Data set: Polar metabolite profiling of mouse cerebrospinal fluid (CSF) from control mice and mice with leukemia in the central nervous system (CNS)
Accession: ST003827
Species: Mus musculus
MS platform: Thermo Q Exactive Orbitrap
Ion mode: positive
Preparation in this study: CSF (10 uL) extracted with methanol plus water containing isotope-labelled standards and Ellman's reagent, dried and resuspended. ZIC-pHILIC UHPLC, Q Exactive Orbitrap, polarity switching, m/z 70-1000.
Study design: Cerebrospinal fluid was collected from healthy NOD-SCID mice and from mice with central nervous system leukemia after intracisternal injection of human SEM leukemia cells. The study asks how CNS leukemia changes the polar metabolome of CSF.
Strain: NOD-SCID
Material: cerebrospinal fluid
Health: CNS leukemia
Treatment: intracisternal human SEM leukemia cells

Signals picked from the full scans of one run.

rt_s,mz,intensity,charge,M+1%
127,170.117,4.0e6,-,-
127,151.031,3.1e6,-,-
128,179.062,5.2e7,1,9
128,127.012,3.1e7,1,8
128,166.042,1.6e7,1,10
128,344.227,1.2e7,-,-
128,126.018,7.2e6,-,-
128,163.031,6.4e6,1,17
128,189.046,5.7e6,-,-
128,502.241,4.3e6,-,-
128,238.122,4.2e6,-,-
128,289.109,3.6e6,-,-
128,165.046,3.3e6,-,-
128,236.083,3.2e6,-,-
128,500.226,2.8e6,-,-
130,350.116,5.5e7,1,17
130,302.195,3.6e7,1,17
130,300.201,9.7e6,-,-
130,237.998,5.0e6,-,-
130,699.224,4.9e6,1,58
130,372.098,4.7e6,1,29
130,283.174,4.6e6,-,-
130,586.274,3.8e6,-,-
130,165.010,3.5e6,-,-
130,573.191,3.3e6,-,-
132,396.131,8.2e6,-,-
132,239.148,6.3e6,-,-
132,238.195,4.7e6,-,-
132,402.211,4.2e6,-,-
133,224.083,7.5e8,1,13
133,207.057,1.6e8,1,13
133,254.093,1.3e8,1,14
135,206.073,6.1e6,-,-
135,224.095,5.1e6,-,-
135,222.068,4.2e6,-,-
135,224.093,3.5e6,-,-
135,238.200,3.1e6,-,-
136,83.060,5.3e6,-,-
138,235.099,1.6e7,1,14
140,265.109,2.8e7,1,17
140,149.071,1.0e7,-,-
140,226.090,3.4e6,-,-
141,295.120,6.0e7,1,17
141,237.105,1.0e7,-,-
143,137.071,2.4e7,1,9
143,205.041,3.5e6,1,18
143,221.099,3.1e6,-,-
144,221.110,4.7e8,1,12
144,195.122,1.4e7,-,-
146,240.078,2.4e8,1,14
146,239.066,6.5e7,-,-
146,195.057,1.3e7,-,-
146,114.091,5.0e6,-,-
146,177.046,4.0e6,1,19
146,221.122,3.7e6,-,-
146,222.109,3.3e6,-,-
146,209.072,3.1e6,-,-
146,223.052,3.0e6,-,-
146,221.101,2.7e6,-,-
148,121.076,3.3e7,1,6
148,325.130,7.9e6,1,23
148,83.060,5.4e6,-,-
148,197.054,4.3e6,-,-
149,190.097,8.2e6,1,12
149,195.076,4.7e6,-,-
151,167.081,3.7e8,1,8
151,341.141,7.8e6,1,18
151,136.063,3.1e6,-,-
151,413.125,2.7e6,-,-
152,221.092,5.4e6,1,12
152,323.086,3.4e6,1,17
152,251.094,3.4e6,1,19
154,125.071,8.9e6,1,9
156,149.071,4.2e7,1,8
156,212.095,8.2e6,-,-
156,240.069,5.3e6,-,-
160,281.104,4.9e6,1,20
162,279.097,3.0e6,1,15
162,168.123,2.9e6,-,-
164,151.096,1.3e7,1,6
164,95.060,6.6e6,1,6
167,251.102,1.6e7,1,13
167,183.076,3.5e6,1,8
167,124.063,2.8e6,-,-
168,197.092,1.4e7,1,10
168,169.097,8.8e6,1,10
168,311.115,8.7e6,1,20
168,187.060,4.2e6,1,9
170,202.180,3.8e7,1,13
170,111.055,7.7e6,1,5
170,171.076,3.8e6,-,-
170,268.128,2.7e6,-,-
172,156.065,1.9e7,1,7
172,196.060,3.9e6,-,-
172,158.117,3.3e6,-,-
173,74.096,2.4e7,1,6
173,118.086,4.3e6,-,-
175,157.060,3.7e6,-,-
176,102.055,3.3e7,1,7
180,74.096,2.6e7,-,-
180,83.060,1.8e7,1,4
180,137.071,1.6e7,1,7
180,128.051,4.2e6,-,-
180,141.066,3.1e6,-,-
181,155.081,1.8e8,1,7
181,166.097,5.1e7,1,9
181,212.055,1.0e7,-,-
181,122.081,3.7e6,-,-
181,227.066,3.6e6,1,10
181,366.074,3.4e6,1,22
181,267.097,2.9e6,1,16
181,209.092,2.7e6,1,12
183,123.055,1.5e8,1,7
183,134.081,5.7e6,1,7
186,153.066,1.8e7,1,8
186,168.065,8.0e6,1,8
186,171.113,3.8e6,1,11
186,154.050,3.4e6,1,8
187,97.076,6.5e6,-,-
187,201.087,5.5e6,1,8
187,227.102,4.0e6,1,13
187,237.042,3.2e6,1,13
187,243.097,2.8e6,1,16
189,417.020,2.1e7,1,22
191,74.096,2.2e7,-,-
191,141.066,1.3e7,1,8
192,113.071,1.6e7,-,-
192,128.070,5.0e6,-,-
192,200.055,4.8e6,1,9
194,313.102,1.6e7,1,14
194,232.081,7.3e6,1,10
194,136.087,5.6e6,1,8
194,144.982,5.1e6,1,5
194,184.108,2.8e6,-,-
197,113.071,2.0e7,-,-
197,148.097,4.8e6,1,7
199,187.071,6.2e6,1,8
199,130.086,5.1e6,1,8
199,126.055,4.6e6,-,-
199,172.060,4.0e6,1,6
203,142.050,9.4e6,1,8
205,121.076,4.5e6,-,-
207,343.130,3.9e7,1,13
207,342.134,8.8e6,-,-
207,354.156,6.1e6,1,12
207,326.124,3.5e6,1,10
207,217.070,3.4e6,1,17
207,170.081,3.4e6,1,8
207,122.081,3.3e6,1,7
207,139.086,3.0e6,-,-
208,127.086,1.4e8,1,6
208,109.076,5.2e6,1,10
210,113.071,1.2e8,1,10
211,297.107,2.9e6,-,-
211,186.089,2.7e6,-,-
213,185.092,4.0e8,1,9
213,101.071,5.1e6,-,-
213,144.065,3.4e6,1,11
213,221.092,3.0e6,-,-
213,193.078,3.0e6,1,10
213,257.113,2.7e6,-,-
215,198.076,5.2e6,1,14
218,113.066,2.7e6,-,-
219,113.071,3.9e8,1,0
219,95.060,1.4e7,1,5
219,114.068,3.3e6,-,-
221,114.074,2.2e7,1,3
222,118.122,1.0e7,1,8
222,450.932,8.5e6,1,17
224,113.067,2.9e6,-,-
227,269.046,3.0e6,1,9
229,171.076,1.0e7,-,-
229,131.034,3.8e6,-,-
230,168.065,6.1e6,1,10
234,143.081,2.2e7,-,-
235,83.060,6.4e6,-,-
235,477.949,4.5e6,-,-
235,474.008,3.5e6,-,-
235,122.081,3.3e6,-,-
237,447.972,1.2e7,-,-
237,150.076,8.4e6,1,6
238,157.097,1.1e7,-,-
245,257.076,1.8e8,1,11
245,172.060,1.5e8,1,8
245,343.113,1.8e7,1,16
245,213.087,8.6e6,-,-
245,154.050,6.4e6,1,8
245,176.091,5.5e6,1,8
246,445.977,9.2e7,1,16
246,215.102,1.7e7,1,10
246,230.065,3.4e6,1,9
246,200.091,2.7e6,1,11
249,83.060,5.3e6,-,-
251,270.096,2.9e6,1,14
253,180.086,2.3e7,1,7
254,174.076,1.3e7,-,-
259,130.050,2.9e7,1,5
259,139.050,7.6e6,1,8
260,162.076,1.5e7,1,7
265,127.039,4.2e6,-,-
